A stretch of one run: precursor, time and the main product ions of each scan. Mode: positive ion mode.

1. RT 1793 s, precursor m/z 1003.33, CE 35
303.22 : 0.20 | 345.16 : 0.04 | 505.20 : 0.04 | 582.33 : 0.04 | 590.21 : 0.16 | 633.47 : 0.16 | 679.44 : 0.27 | 738.43 : 0.16 | 886.84 : 0.12 | 940.57 : 0.41 | 942.83 : 1.00 | 968.98 : 0.21

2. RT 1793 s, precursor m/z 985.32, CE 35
311.43 : 0.31 | 387.15 : 0.38 | 629.10 : 0.22 | 824.35 : 0.48 | 920.20 : 1.00 | 945.90 : 0.59 | 968.03 : 0.93

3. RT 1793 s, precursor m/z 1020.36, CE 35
615.96 : 0.56 | 820.56 : 0.24 | 891.42 : 0.56 | 960.42 : 0.32 | 1002.21 : 1.00

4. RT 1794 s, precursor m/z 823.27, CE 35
247.13 : 0.18 | 449.88 : 0.11 | 529.13 : 0.18 | 652.42 : 0.18 | 671.45 : 0.24 | 673.73 : 0.13 | 685.10 : 0.33 | 690.95 : 0.18 | 704.16 : 0.09 | 763.07 : 0.31 | 765.07 : 1.00 | 768.68 : 0.40 | 791.52 : 0.13 | 813.40 : 0.20

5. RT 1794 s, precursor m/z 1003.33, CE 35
506.13 : 0.20 | 647.30 : 0.30 | 669.16 : 0.35 | 698.14 : 0.91 | 713.05 : 0.48 | 907.24 : 0.57 | 940.49 : 1.00 | 970.07 : 0.43 | 970.85 : 0.46 | 985.37 : 0.88 | 988.34 : 0.29

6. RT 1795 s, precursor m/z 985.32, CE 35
509.23 : 0.38 | 602.34 : 0.93 | 858.58 : 0.54 | 920.38 : 1.00 | 967.32 : 0.38

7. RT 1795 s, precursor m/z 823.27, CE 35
259.11 : 0.46 | 377.09 : 0.90 | 390.86 : 0.31 | 394.98 : 0.37 | 468.15 : 0.53 | 528.31 : 0.70 | 557.55 : 0.32 | 647.35 : 0.33 | 693.33 : 0.90 | 694.31 : 0.57 | 741.40 : 0.35 | 742.21 : 0.39 | 748.59 : 0.92 | 780.17 : 1.00

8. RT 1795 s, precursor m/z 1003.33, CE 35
307.41 : 0.07 | 320.47 : 0.12 | 359.27 : 0.15 | 483.14 : 0.11 | 634.75 : 0.19 | 734.04 : 0.19 | 743.40 : 1.00 | 813.97 : 1.00 | 917.47 : 0.24 | 923.80 : 0.29 | 951.42 : 0.13 | 969.60 : 0.43 | 981.55 : 0.11 | 987.23 : 0.50

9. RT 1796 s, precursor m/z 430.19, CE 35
250.84 : 0.17 | 258.37 : 0.10 | 259.13 : 0.13 | 277.03 : 0.09 | 279.77 : 0.31 | 280.51 : 1.00 | 295.05 : 0.75 | 305.26 : 0.06 | 365.65 : 0.07 | 392.70 : 0.21 | 401.60 : 0.09 | 412.33 : 0.85 | 413.25 : 0.10 | 420.71 : 0.11

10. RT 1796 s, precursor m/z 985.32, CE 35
303.25 : 0.20 | 390.06 : 0.18 | 409.11 : 0.07 | 461.09 : 0.16 | 469.67 : 0.37 | 631.29 : 0.56 | 874.26 : 1.00 | 921.98 : 0.23 | 939.33 : 0.12 | 968.57 : 0.30

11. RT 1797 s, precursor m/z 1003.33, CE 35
488.44 : 0.23 | 537.22 : 0.25 | 690.47 : 0.27 | 771.69 : 0.27 | 812.13 : 0.15 | 872.82 : 0.47 | 949.56 : 0.11 | 969.16 : 0.57 | 979.03 : 0.96 | 979.82 : 0.17 | 983.18 : 0.37 | 985.33 : 1.00 | 986.64 : 0.49 | 987.90 : 0.93

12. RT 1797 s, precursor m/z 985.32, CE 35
302.86 : 0.16 | 328.29 : 0.85 | 372.21 : 0.35 | 487.13 : 0.62 | 588.80 : 0.66 | 706.40 : 0.54 | 805.33 : 0.24 | 809.18 : 1.00

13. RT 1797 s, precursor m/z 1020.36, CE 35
321.95 : 0.01 | 542.29 : 0.02 | 545.89 : 0.07 | 567.07 : 0.03 | 589.02 : 0.04 | 645.46 : 0.05 | 646.10 : 0.02 | 763.02 : 0.03 | 778.07 : 0.26 | 778.89 : 0.16 | 790.16 : 0.22 | 855.94 : 0.08 | 890.13 : 1.00 | 955.33 : 0.04

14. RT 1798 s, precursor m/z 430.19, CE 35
145.09 : 0.07 | 198.93 : 0.13 | 240.88 : 0.10 | 250.55 : 0.13 | 259.13 : 0.11 | 277.03 : 0.06 | 279.58 : 0.13 | 280.26 : 1.00 | 280.96 : 0.63 | 295.04 : 0.53 | 365.86 : 0.10 | 395.46 : 0.07 | 412.30 : 0.92 | 413.04 : 0.29

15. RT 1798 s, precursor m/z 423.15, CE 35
128.91 : 0.52 | 203.98 : 0.19 | 259.22 : 0.16 | 261.15 : 0.10 | 290.93 : 0.68 | 304.14 : 0.22 | 315.22 : 0.17 | 333.12 : 0.12 | 359.29 : 0.23 | 377.03 : 0.20 | 396.21 : 0.11 | 405.21 : 1.00 | 408.02 : 0.20 | 415.09 : 0.13

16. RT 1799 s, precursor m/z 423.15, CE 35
128.99 : 0.47 | 204.00 : 0.12 | 205.22 : 0.11 | 260.53 : 0.09 | 291.05 : 1.00 | 304.08 : 0.35 | 377.36 : 0.11 | 385.65 : 0.17 | 387.26 : 0.17 | 390.96 : 0.09 | 403.98 : 0.14 | 405.19 : 0.92 | 414.20 : 0.13 | 415.52 : 0.11

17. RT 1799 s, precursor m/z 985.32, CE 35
385.93 : 0.35 | 461.11 : 1.00 | 487.06 : 0.54 | 499.21 : 0.31 | 636.40 : 0.22 | 764.21 : 0.22 | 785.93 : 0.25 | 824.27 : 0.17 | 903.53 : 0.77 | 912.44 : 0.28 | 955.67 : 0.22 | 967.78 : 0.67 | 968.68 : 0.39 | 985.56 : 0.14

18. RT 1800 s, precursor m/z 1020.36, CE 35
454.24 : 0.10 | 562.30 : 0.07 | 759.92 : 0.18 | 770.22 : 0.21 | 778.07 : 0.32 | 789.94 : 0.16 | 815.83 : 0.14 | 841.36 : 0.12 | 850.28 : 0.57 | 859.39 : 0.07 | 870.25 : 0.24 | 890.00 : 1.00 | 984.03 : 0.36 | 984.94 : 0.13

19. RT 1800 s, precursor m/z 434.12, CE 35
179.06 : 0.03 | 184.08 : 0.03 | 185.06 : 0.02 | 189.02 : 0.02 | 201.97 : 0.03 | 211.90 : 0.02 | 269.10 : 0.03 | 271.07 : 0.04 | 287.04 : 0.93 | 303.18 : 0.05 | 305.04 : 1.00 | 308.10 : 0.03 | 359.14 : 0.10 | 416.25 : 0.06

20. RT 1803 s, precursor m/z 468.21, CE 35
241.85 : 0.01 | 260.86 : 0.05 | 281.22 : 0.01 | 291.01 : 1.00 | 294.97 : 0.02 | 308.18 : 0.02 | 311.19 : 0.01 | 407.82 : 0.01 | 421.37 : 0.01 | 422.09 : 0.03 | 422.90 : 0.60 | 449.88 : 0.02

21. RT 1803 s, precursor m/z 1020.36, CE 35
470.09 : 0.07 | 505.12 : 0.13 | 554.01 : 0.12 | 599.01 : 0.05 | 619.06 : 0.16 | 666.30 : 0.14 | 778.15 : 0.44 | 790.25 : 0.72 | 865.39 : 0.09 | 889.35 : 0.06 | 890.12 : 1.00 | 947.41 : 0.24 | 961.71 : 0.31 | 1003.41 : 0.08

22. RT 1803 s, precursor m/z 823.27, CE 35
428.01 : 1.00 | 494.75 : 0.32 | 558.55 : 0.41 | 648.56 : 0.16 | 655.10 : 0.18 | 675.28 : 0.18 | 686.31 : 0.19 | 724.76 : 0.36 | 757.91 : 0.19 | 785.37 : 0.88 | 787.79 : 0.28 | 791.03 : 0.54 | 799.14 : 0.86 | 807.23 : 0.13

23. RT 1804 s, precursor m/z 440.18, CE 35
150.02 : 0.38 | 218.29 : 0.10 | 233.39 : 0.12 | 242.22 : 0.16 | 278.10 : 0.14 | 284.29 : 0.14 | 299.17 : 0.22 | 308.22 : 0.43 | 350.24 : 0.15 | 368.31 : 0.15 | 374.10 : 1.00 | 410.23 : 0.21 | 422.19 : 0.27 | 431.26 : 0.41

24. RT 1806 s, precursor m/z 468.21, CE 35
165.23 : 0.01 | 260.37 : 0.05 | 261.15 : 0.06 | 290.42 : 0.08 | 291.03 : 1.00 | 308.22 : 0.01 | 379.03 : 0.01 | 422.11 : 0.03 | 422.87 : 0.81 | 424.21 : 0.03 | 450.43 : 0.02 | 455.69 : 0.01 | 456.66 : 0.02 | 458.73 : 0.02

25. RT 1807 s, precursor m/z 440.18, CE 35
150.02 : 0.53 | 242.19 : 0.23 | 263.03 : 0.23 | 278.13 : 0.41 | 284.08 : 0.33 | 299.38 : 0.35 | 308.12 : 0.81 | 359.10 : 0.22 | 365.18 : 0.51 | 374.24 : 1.00 | 374.91 : 0.26 | 381.27 : 0.18 | 422.01 : 0.49 | 431.30 : 0.24

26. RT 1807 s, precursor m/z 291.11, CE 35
100.92 : 0.02 | 110.96 : 0.01 | 128.90 : 1.00 | 165.03 : 0.01 | 200.26 : 0.06 | 201.10 : 0.02 | 216.92 : 0.01 | 231.09 : 0.01 | 234.92 : 0.02 | 245.08 : 0.03 | 249.19 : 0.03 | 255.08 : 0.04 | 263.15 : 0.02 | 273.16 : 0.13

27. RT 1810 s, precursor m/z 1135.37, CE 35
725.20 : 0.31 | 730.95 : 0.22 | 921.32 : 1.00 | 1117.43 : 0.61

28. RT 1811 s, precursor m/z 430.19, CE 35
162.95 : 0.07 | 216.18 : 0.08 | 250.76 : 0.14 | 258.80 : 0.08 | 276.92 : 0.09 | 278.51 : 0.07 | 279.93 : 0.56 | 280.75 : 1.00 | 294.99 : 0.60 | 365.81 : 0.09 | 412.21 : 0.49 | 412.90 : 0.20 | 417.62 : 0.05 | 420.71 : 0.10

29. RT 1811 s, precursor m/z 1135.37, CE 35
829.21 : 0.60 | 974.29 : 1.00

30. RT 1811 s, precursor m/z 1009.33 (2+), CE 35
312.93 : 0.11 | 557.33 : 0.34 | 601.52 : 0.08 | 795.04 : 0.31 | 812.14 : 0.22 | 846.99 : 1.00 | 847.63 : 0.32 | 873.43 : 0.28 | 982.41 : 0.56 | 1474.54 : 0.07

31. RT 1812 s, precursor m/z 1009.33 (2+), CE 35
348.89 : 0.28 | 487.12 : 0.21 | 499.42 : 0.36 | 677.85 : 0.21 | 728.37 : 0.22 | 793.99 : 0.27 | 847.35 : 1.00

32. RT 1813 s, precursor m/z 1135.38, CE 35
876.18 : 1.00 | 1076.02 : 0.79

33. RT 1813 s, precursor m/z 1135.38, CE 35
554.37 : 1.00 | 974.88 : 0.41

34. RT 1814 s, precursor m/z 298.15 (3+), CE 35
118.95 : 0.09 | 252.05 : 0.02 | 280.14 : 1.00

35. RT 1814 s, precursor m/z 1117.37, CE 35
699.46 : 1.00 | 988.27 : 0.24 | 1064.36 : 0.08 | 1080.69 : 0.11 | 1097.07 : 0.44

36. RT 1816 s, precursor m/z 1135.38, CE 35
726.82 : 0.40 | 811.15 : 1.00

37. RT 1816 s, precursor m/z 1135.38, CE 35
559.13 : 0.32 | 578.05 : 0.37 | 633.02 : 0.45 | 822.19 : 0.32 | 846.16 : 0.23 | 1070.23 : 1.00

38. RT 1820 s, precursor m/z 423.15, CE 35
128.96 : 0.66 | 161.90 : 0.06 | 248.33 : 0.06 | 259.00 : 0.07 | 261.11 : 0.39 | 290.96 : 1.00 | 294.95 : 0.09 | 304.18 : 0.25 | 377.24 : 0.07 | 387.27 : 0.08 | 405.13 : 0.30 | 408.28 : 0.07 | 411.08 : 0.05 | 414.37 : 0.29

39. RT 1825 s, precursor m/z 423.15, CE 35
128.98 : 0.99 | 241.01 : 0.11 | 260.27 : 0.14 | 260.96 : 0.54 | 269.28 : 0.13 | 272.15 : 0.19 | 291.04 : 1.00 | 294.88 : 0.16 | 304.21 : 0.46 | 344.20 : 0.07 | 359.90 : 0.07 | 377.19 : 0.18 | 387.03 : 0.08 | 405.24 : 0.80

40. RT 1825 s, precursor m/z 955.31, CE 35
287.04 : 0.65 | 447.25 : 0.29 | 638.64 : 0.47 | 717.94 : 0.24 | 784.94 : 0.85 | 817.28 : 1.00 | 823.45 : 0.92 | 892.96 : 0.45 | 897.66 : 0.32

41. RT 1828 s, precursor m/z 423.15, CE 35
128.98 : 1.00 | 258.94 : 0.09 | 260.44 : 0.16 | 261.12 : 0.28 | 269.02 : 0.17 | 272.17 : 0.09 | 285.99 : 0.07 | 291.08 : 0.61 | 304.13 : 0.45 | 344.21 : 0.14 | 358.81 : 0.07 | 377.17 : 0.13 | 378.65 : 0.13 | 405.24 : 0.78

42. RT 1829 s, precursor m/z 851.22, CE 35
393.22 : 0.36 | 409.25 : 0.23 | 411.15 : 0.29 | 421.16 : 0.30 | 427.13 : 0.31 | 501.14 : 0.40 | 519.13 : 0.25 | 561.08 : 0.79 | 563.13 : 0.41 | 579.13 : 1.00 | 681.14 : 0.59 | 697.11 : 0.35 | 699.11 : 0.67 | 715.14 : 0.41

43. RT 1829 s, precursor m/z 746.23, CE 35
261.00 : 1.00 | 269.00 : 0.04 | 286.88 : 0.08 | 311.03 : 0.06 | 371.03 : 0.10 | 389.05 : 0.06 | 397.03 : 0.05 | 406.64 : 0.13 | 414.93 : 0.07 | 450.96 : 0.08 | 562.82 : 0.07 | 656.85 : 0.05 | 664.89 : 0.04 | 710.73 : 0.13

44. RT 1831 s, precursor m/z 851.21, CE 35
393.23 : 0.36 | 409.12 : 0.30 | 427.13 : 0.33 | 501.23 : 0.53 | 519.15 : 0.24 | 561.06 : 0.87 | 563.10 : 0.59 | 573.13 : 0.23 | 579.17 : 1.00 | 681.25 : 0.82 | 683.09 : 0.25 | 697.21 : 0.39 | 699.11 : 0.58 | 715.31 : 0.41

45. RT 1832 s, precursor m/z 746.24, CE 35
260.46 : 0.09 | 261.09 : 1.00 | 286.89 : 0.13 | 311.01 : 0.11 | 322.15 : 0.05 | 331.03 : 0.12 | 347.21 : 0.06 | 370.99 : 0.06 | 379.15 : 0.05 | 389.29 : 0.06 | 396.91 : 0.06 | 406.95 : 0.10 | 450.98 : 0.17 | 728.12 : 0.08

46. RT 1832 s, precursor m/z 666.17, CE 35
233.04 : 0.04 | 308.21 : 0.05 | 336.15 : 0.15 | 359.16 : 0.04 | 393.09 : 0.02 | 411.09 : 0.84 | 462.06 : 0.01 | 465.14 : 0.11 | 519.22 : 0.04 | 522.12 : 0.04 | 537.15 : 0.66 | 540.22 : 1.00 | 591.19 : 0.05 | 648.15 : 0.06

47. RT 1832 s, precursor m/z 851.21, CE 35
393.18 : 0.27 | 409.05 : 0.27 | 427.20 : 0.44 | 501.13 : 0.29 | 561.07 : 0.91 | 562.09 : 0.25 | 563.17 : 0.44 | 572.99 : 0.24 | 579.08 : 1.00 | 580.10 : 0.30 | 681.19 : 0.60 | 697.24 : 0.30 | 699.10 : 0.51 | 715.11 : 0.44

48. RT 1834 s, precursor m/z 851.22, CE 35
393.08 : 0.25 | 409.20 : 0.20 | 411.14 : 0.14 | 427.09 : 0.17 | 501.16 : 0.26 | 519.13 : 0.19 | 543.07 : 0.19 | 561.06 : 0.61 | 563.11 : 0.29 | 579.05 : 1.00 | 681.12 : 0.42 | 697.17 : 0.29 | 699.21 : 0.32 | 715.12 : 0.27

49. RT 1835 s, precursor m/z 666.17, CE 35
233.03 : 0.03 | 308.19 : 0.05 | 336.07 : 0.14 | 359.21 : 0.04 | 411.11 : 0.79 | 434.22 : 0.02 | 465.15 : 0.09 | 519.24 : 0.03 | 521.97 : 0.02 | 537.19 : 0.64 | 540.19 : 1.00 | 591.14 : 0.04 | 648.19 : 0.04 | 654.29 : 0.01

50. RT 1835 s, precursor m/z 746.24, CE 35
261.01 : 1.00 | 287.07 : 0.10 | 291.16 : 0.06 | 311.17 : 0.07 | 313.17 : 0.06 | 331.02 : 0.31 | 343.09 : 0.11 | 370.92 : 0.08 | 388.97 : 0.08 | 406.83 : 0.12 | 414.84 : 0.06 | 450.82 : 0.19 | 670.74 : 0.05 | 728.32 : 0.06

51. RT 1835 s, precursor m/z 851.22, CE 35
393.24 : 0.35 | 409.22 : 0.31 | 501.17 : 0.45 | 519.16 : 0.31 | 561.07 : 0.87 | 562.19 : 0.31 | 563.07 : 0.39 | 579.09 : 1.00 | 580.10 : 0.36 | 681.10 : 0.35 | 697.12 : 0.39 | 698.39 : 0.39 | 699.17 : 0.51 | 715.12 : 0.34

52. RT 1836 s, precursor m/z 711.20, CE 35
303.32 : 0.29 | 447.36 : 0.22 | 549.56 : 0.51 | 553.62 : 0.28 | 578.82 : 0.40 | 635.86 : 0.59 | 648.50 : 0.42 | 650.34 : 0.51 | 661.71 : 0.38 | 665.88 : 0.43 | 669.54 : 1.00 | 689.85 : 0.66 | 694.07 : 0.27 | 699.52 : 0.36

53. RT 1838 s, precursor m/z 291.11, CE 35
100.99 : 0.01 | 110.97 : 0.01 | 128.89 : 1.00 | 200.32 : 0.04 | 201.06 : 0.01 | 245.14 : 0.01 | 255.02 : 0.01 | 272.02 : 0.01 | 273.05 : 0.07 | 281.52 : 0.01

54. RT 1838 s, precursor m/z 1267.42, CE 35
1126.77 : 1.00 | 1201.67 : 0.68

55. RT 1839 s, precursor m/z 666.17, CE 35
233.10 : 0.03 | 308.17 : 0.04 | 317.95 : 0.02 | 336.13 : 0.13 | 359.22 : 0.05 | 411.12 : 0.66 | 434.22 : 0.03 | 465.18 : 0.11 | 519.26 : 0.04 | 522.11 : 0.03 | 537.07 : 0.55 | 540.26 : 1.00 | 591.14 : 0.06 | 648.17 : 0.06

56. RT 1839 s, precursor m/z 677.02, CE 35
248.09 : 0.19 | 275.90 : 0.12 | 327.24 : 0.11 | 412.00 : 0.15 | 414.11 : 0.14 | 421.12 : 0.17 | 445.06 : 0.29 | 496.33 : 0.11 | 514.27 : 0.27 | 532.21 : 0.13 | 654.62 : 0.16 | 657.04 : 0.15 | 658.86 : 1.00 | 659.56 : 0.15

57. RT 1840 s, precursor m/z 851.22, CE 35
393.08 : 0.26 | 427.15 : 0.34 | 501.14 : 0.28 | 519.12 : 0.30 | 561.11 : 1.00 | 562.14 : 0.29 | 563.09 : 0.32 | 579.07 : 0.87 | 580.10 : 0.36 | 681.16 : 0.42 | 697.20 : 0.33 | 698.13 : 0.27 | 699.02 : 0.41 | 715.15 : 0.26

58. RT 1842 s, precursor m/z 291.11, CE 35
100.95 : 0.01 | 110.94 : 0.01 | 128.88 : 1.00

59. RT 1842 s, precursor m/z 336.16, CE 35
128.99 : 0.06 | 291.02 : 1.00 | 318.12 : 0.02

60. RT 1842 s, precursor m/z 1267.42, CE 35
1004.90 : 1.00

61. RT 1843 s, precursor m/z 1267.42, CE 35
596.12 : 1.00 | 810.26 : 0.76 | 976.13 : 0.41 | 1069.90 : 0.56

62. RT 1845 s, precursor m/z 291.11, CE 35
110.85 : 0.01 | 128.90 : 1.00

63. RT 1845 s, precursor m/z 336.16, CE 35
128.96 : 0.05 | 290.90 : 1.00

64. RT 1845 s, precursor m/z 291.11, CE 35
128.99 : 0.91 | 129.98 : 1.00 | 135.99 : 0.02 | 176.74 : 0.02 | 228.96 : 0.02 | 232.17 : 0.08 | 244.07 : 0.02 | 246.25 : 0.11 | 247.32 : 0.02 | 248.20 : 0.03 | 249.01 : 0.03 | 264.01 : 0.04 | 274.11 : 0.34 | 275.13 : 0.12

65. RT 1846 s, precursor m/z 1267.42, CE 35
532.67 : 1.00

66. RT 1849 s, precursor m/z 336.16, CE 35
128.91 : 0.06 | 291.02 : 1.00

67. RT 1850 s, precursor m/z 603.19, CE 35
300.97 : 0.02 | 313.19 : 1.00 | 585.32 : 0.02

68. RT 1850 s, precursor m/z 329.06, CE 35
200.08 : 0.12 | 201.12 : 0.16 | 214.93 : 0.16 | 250.96 : 0.32 | 252.87 : 0.55 | 262.19 : 0.15 | 269.19 : 0.12 | 283.23 : 0.37 | 284.85 : 0.12 | 287.62 : 0.36 | 292.56 : 0.16 | 310.24 : 0.28 | 311.18 : 1.00 | 312.47 : 0.16

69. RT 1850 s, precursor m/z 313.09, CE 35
150.88 : 0.48 | 184.96 : 1.00 | 207.12 : 0.01 | 225.11 : 0.01 | 267.17 : 0.02 | 268.07 : 0.02 | 271.14 : 0.03 | 285.14 : 0.75 | 294.42 : 0.02 | 295.19 : 0.05 | 297.91 : 0.01

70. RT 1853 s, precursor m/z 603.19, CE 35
301.01 : 0.01 | 313.15 : 1.00 | 477.27 : 0.01 | 521.03 : 0.01 | 540.24 : 0.01 | 558.88 : 0.01 | 585.08 : 0.03 | 588.64 : 0.01

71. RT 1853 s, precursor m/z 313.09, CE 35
151.00 : 0.51 | 185.02 : 1.00 | 247.94 : 0.02 | 249.24 : 0.02 | 267.25 : 0.02 | 271.14 : 0.02 | 285.06 : 0.88 | 294.05 : 0.01 | 295.15 : 0.09

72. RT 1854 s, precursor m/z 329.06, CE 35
174.96 : 0.19 | 176.97 : 0.43 | 183.96 : 0.38 | 218.22 : 0.32 | 247.52 : 0.22 | 252.97 : 0.90 | 281.87 : 0.19 | 283.06 : 0.24 | 288.01 : 0.32 | 300.27 : 0.19 | 310.15 : 0.98 | 311.03 : 1.00 | 312.14 : 0.23 | 319.94 : 0.84

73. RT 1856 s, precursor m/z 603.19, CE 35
313.14 : 1.00 | 477.25 : 0.01 | 540.62 : 0.02 | 553.96 : 0.01 | 585.23 : 0.02 | 593.70 : 0.01

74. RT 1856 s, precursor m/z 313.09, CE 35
150.97 : 0.46 | 184.95 : 1.00 | 267.07 : 0.02 | 271.13 : 0.03 | 285.06 : 0.79 | 294.45 : 0.02 | 295.19 : 0.04

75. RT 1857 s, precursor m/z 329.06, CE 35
104.01 : 0.12 | 184.10 : 0.22 | 201.00 : 0.10 | 239.06 : 0.10 | 251.00 : 0.16 | 252.79 : 0.34 | 269.26 : 0.09 | 283.12 : 0.22 | 292.45 : 0.12 | 300.22 : 0.09 | 301.16 : 0.11 | 310.12 : 1.00 | 311.14 : 0.94 | 320.12 : 0.26

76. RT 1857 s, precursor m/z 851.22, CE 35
393.22 : 0.18 | 409.07 : 0.15 | 424.98 : 0.10 | 427.01 : 0.19 | 501.12 : 0.24 | 543.07 : 0.15 | 561.08 : 0.44 | 572.97 : 0.12 | 579.07 : 1.00 | 681.11 : 0.17 | 683.25 : 0.18 | 697.17 : 0.25 | 699.04 : 0.35 | 715.18 : 0.25

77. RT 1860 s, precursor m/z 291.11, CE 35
128.89 : 1.00 | 129.91 : 0.39 | 130.96 : 0.69 | 203.00 : 0.05 | 229.13 : 0.03 | 233.04 : 0.11 | 247.17 : 0.06 | 250.85 : 0.03 | 257.12 : 0.03 | 258.08 : 0.04 | 265.17 : 0.06 | 275.06 : 0.32 | 276.04 : 0.04 | 283.58 : 0.04

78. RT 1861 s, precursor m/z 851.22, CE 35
273.01 : 0.12 | 290.98 : 0.13 | 393.03 : 0.20 | 409.07 : 0.18 | 427.06 : 0.20 | 501.22 : 0.20 | 561.03 : 0.49 | 573.30 : 0.17 | 579.09 : 1.00 | 681.27 : 0.30 | 697.26 : 0.23 | 699.01 : 0.36 | 715.15 : 0.18 | 833.21 : 0.12

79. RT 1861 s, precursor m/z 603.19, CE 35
259.83 : 0.04 | 313.15 : 0.74 | 314.20 : 1.00 | 344.00 : 0.04 | 440.49 : 0.04 | 452.84 : 0.04 | 471.09 : 0.04 | 491.56 : 0.06 | 523.15 : 0.04 | 524.05 : 0.05 | 568.35 : 0.05 | 572.59 : 0.09 | 585.09 : 0.05 | 586.36 : 0.10

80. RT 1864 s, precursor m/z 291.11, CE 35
100.87 : 0.03 | 128.90 : 1.00 | 129.94 : 0.44 | 130.96 : 0.74 | 218.93 : 0.03 | 233.06 : 0.11 | 237.07 : 0.03 | 247.11 : 0.06 | 251.01 : 0.02 | 257.00 : 0.03 | 257.93 : 0.06 | 265.16 : 0.06 | 275.05 : 0.19 | 283.64 : 0.02

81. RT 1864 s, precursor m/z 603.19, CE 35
259.18 : 0.05 | 285.54 : 0.04 | 313.09 : 1.00 | 314.23 : 0.79 | 345.27 : 0.09 | 353.01 : 0.05 | 357.43 : 0.06 | 359.43 : 0.08 | 371.92 : 0.15 | 442.31 : 0.16 | 477.33 : 0.07 | 503.09 : 0.12 | 586.17 : 0.20 | 592.43 : 0.25

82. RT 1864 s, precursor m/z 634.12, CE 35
215.92 : 0.01 | 241.92 : 0.03 | 268.04 : 0.01 | 310.01 : 0.30 | 343.97 : 1.00 | 378.05 : 0.18 | 471.78 : 0.58 | 505.81 : 0.15 | 601.79 : 0.01

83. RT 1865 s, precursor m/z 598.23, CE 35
272.30 : 0.66 | 292.42 : 0.29 | 345.24 : 1.00 | 375.24 : 0.47 | 436.06 : 0.31 | 496.00 : 0.32 | 499.45 : 0.55 | 534.03 : 0.50 | 537.69 : 0.18 | 560.03 : 0.35 | 562.20 : 0.39 | 580.15 : 0.95 | 581.31 : 0.40 | 597.96 : 0.37

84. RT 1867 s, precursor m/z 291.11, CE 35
128.86 : 1.00

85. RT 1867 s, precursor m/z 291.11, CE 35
128.90 : 1.00 | 129.90 : 0.38 | 130.95 : 0.68 | 207.14 : 0.02 | 228.51 : 0.02 | 233.02 : 0.10 | 237.05 : 0.02 | 247.11 : 0.05 | 251.15 : 0.03 | 257.21 : 0.02 | 258.11 : 0.03 | 265.09 : 0.03 | 275.06 : 0.14 | 276.20 : 0.02

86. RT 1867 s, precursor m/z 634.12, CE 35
242.02 : 0.02 | 310.02 : 0.38 | 344.07 : 1.00 | 378.10 : 0.21 | 471.73 : 0.55 | 505.85 : 0.14

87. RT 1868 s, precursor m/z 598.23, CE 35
307.96 : 0.36 | 345.27 : 0.57 | 357.22 : 0.46 | 375.23 : 1.00 | 426.87 : 0.22 | 436.30 : 0.33 | 446.30 : 0.27 | 453.00 : 0.32 | 475.39 : 0.24 | 526.43 : 0.25 | 567.47 : 0.53 | 580.46 : 0.35 | 583.40 : 0.35 | 589.46 : 0.74

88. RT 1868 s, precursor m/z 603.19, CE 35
243.25 : 0.08 | 259.07 : 0.06 | 313.10 : 1.00 | 314.16 : 0.86 | 360.09 : 0.08 | 442.35 : 0.07 | 471.12 : 0.23 | 538.71 : 0.07 | 539.83 : 0.09 | 543.47 : 0.10 | 550.38 : 0.07 | 559.41 : 0.06 | 586.28 : 0.13 | 595.96 : 0.09

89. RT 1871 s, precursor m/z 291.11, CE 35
100.88 : 0.01 | 110.91 : 0.01 | 128.91 : 1.00

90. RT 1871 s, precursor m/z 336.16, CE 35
128.92 : 0.05 | 290.92 : 1.00

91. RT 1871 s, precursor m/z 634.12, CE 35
242.03 : 0.02 | 310.05 : 0.36 | 343.97 : 1.00 | 344.64 : 0.01 | 378.13 : 0.20 | 471.39 : 0.11 | 472.00 : 0.39 | 473.05 : 0.01 | 505.92 : 0.12

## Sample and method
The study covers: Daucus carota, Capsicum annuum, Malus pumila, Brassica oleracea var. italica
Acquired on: LTQ-FT (Thermo Fisher Scientific)
This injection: organism: Fragaria x ananassa; isolate: KDRI2022_SE62_KP015; tissue: fruit
Title: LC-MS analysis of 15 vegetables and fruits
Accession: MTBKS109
